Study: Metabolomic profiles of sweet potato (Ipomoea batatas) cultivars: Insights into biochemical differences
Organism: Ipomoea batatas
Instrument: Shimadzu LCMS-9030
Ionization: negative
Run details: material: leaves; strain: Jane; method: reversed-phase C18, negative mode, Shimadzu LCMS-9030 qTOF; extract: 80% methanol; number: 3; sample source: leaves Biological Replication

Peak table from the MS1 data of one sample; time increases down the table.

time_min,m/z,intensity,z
8.36,423.822,1.3e3,-
8.36,423.578,1.2e3,-
8.36,423.890,1.2e3,-
8.38,421.372,1.4e3,-
8.39,424.607,1.1e3,-
8.40,423.620,1.1e3,-
8.41,423.709,1.5e3,-
8.42,583.317,3.2e3,-
8.43,424.378,1.6e3,-
8.43,778.546,1.8e3,-
8.43,371.317,1.4e3,-
8.44,423.484,1.9e3,-
8.44,584.321,1.2e3,-
8.45,321.211,1.2e3,-
8.46,741.573,1.4e3,-
8.46,144.923,1.8e3,-
8.46,423.452,1.4e3,-
8.47,435.252,1.8e3,-
8.47,423.690,1.1e3,-
8.47,327.291,4.2e3,1
8.47,740.570,3.1e3,-
8.47,409.312,2.5e3,-
8.48,777.550,2.0e3,-
8.49,776.547,3.7e3,-
8.49,341.270,1.5e3,-
8.51,424.381,2.1e3,-
8.52,874.526,1.6e3,-
8.52,423.449,1.1e3,-
8.52,255.175,1.4e3,-
8.53,895.511,1.1e3,-
8.55,547.246,1.1e3,-
8.55,549.194,2.4e3,1
8.55,423.361,1.3e3,-
8.56,449.505,1.3e3,-
8.56,485.284,1.0e3,-
8.56,507.227,1.5e3,1
8.56,736.493,1.3e3,-
8.56,255.179,1.3e3,-
8.57,507.227,1.5e3,1
8.57,449.714,1.1e3,-
